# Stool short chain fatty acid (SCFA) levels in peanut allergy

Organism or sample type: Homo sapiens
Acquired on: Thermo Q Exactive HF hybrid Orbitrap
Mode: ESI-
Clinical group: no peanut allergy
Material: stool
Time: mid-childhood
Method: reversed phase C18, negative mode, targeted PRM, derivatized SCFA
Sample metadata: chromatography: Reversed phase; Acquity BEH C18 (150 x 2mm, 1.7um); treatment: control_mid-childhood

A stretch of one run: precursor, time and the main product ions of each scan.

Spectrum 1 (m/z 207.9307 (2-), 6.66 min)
180.670;5,
179.935;24,
137.034;7,
125.749;5,
123.945;7,
106.942;5,
105.935;11,
104.927;12,
103.919;100,
102.681;4,
95.024;5,
94.009;4,
88.932;8,
87.924;82,
70.122;4,
69.787;5,
58.862;5,
53.990;4

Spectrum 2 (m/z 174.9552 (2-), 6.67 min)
174.955;10,
146.960;100,
118.965;18,
116.927;1,
54.644;1

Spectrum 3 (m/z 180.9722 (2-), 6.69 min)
197.659;2,
180.972;6,
136.983;21,
112.984;100,
92.993;9,
86.985;6,
68.995;3,
65.359;3

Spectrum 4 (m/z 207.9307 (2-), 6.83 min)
179.935;16,
179.844;4,
166.061;4,
123.945;9,
105.935;5,
104.927;12,
103.919;100,
92.154;4,
88.932;6,
87.924;72,
72.134;4,
69.821;4,
52.112;4

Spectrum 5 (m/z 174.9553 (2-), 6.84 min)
174.955;10,
146.960;100,
118.965;20,
116.927;1,
54.643;1,
54.640;1

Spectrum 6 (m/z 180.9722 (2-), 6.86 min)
180.972;7,
178.469;2,
136.982;27,
121.331;2,
112.984;100,
104.630;2,
94.625;2,
92.993;11,
86.985;7,
84.622;2,
69.564;2,
68.994;6,
65.360;3

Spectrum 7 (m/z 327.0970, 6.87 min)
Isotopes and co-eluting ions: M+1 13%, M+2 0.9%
296.218;3,
149.896;3,
112.984;100,
68.994;48

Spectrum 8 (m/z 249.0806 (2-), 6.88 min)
213.103;100,
208.675;2,
170.097;6,
169.092;3,
154.973;4,
154.894;2,
153.052;3,
137.035;9,
112.984;30,
100.737;2,
85.042;2,
62.239;2

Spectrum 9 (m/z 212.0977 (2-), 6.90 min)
231.905;1,
212.097;100,
194.086;3,
193.081;1,
178.025;2,
170.097;2,
169.091;28,
168.085;10,
165.096;2,
153.052;12,
152.046;2,
150.019;1,
138.041;3,
137.035;44,
122.023;3,
107.036;2,
101.171;1,
50.673;1

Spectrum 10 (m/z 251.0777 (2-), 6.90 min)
215.106;6,
213.104;100,
178.255;5,
170.098;9,
169.091;4,
154.444;3,
147.843;3,
137.034;6,
133.892;5,
133.783;5,
121.659;4,
89.245;4,
75.313;5,
74.900;4,
69.396;4,
55.643;3,
55.058;4,
50.784;4

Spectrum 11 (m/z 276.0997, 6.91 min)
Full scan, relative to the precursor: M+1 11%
212.095;9,
197.609;3,
81.068;3,
61.987;100

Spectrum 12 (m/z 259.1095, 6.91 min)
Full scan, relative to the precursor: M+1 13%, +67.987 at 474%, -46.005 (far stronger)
213.104;100,
195.611;11,
137.035;14,
94.563;10,
76.696;12,
62.525;10,
50.760;10
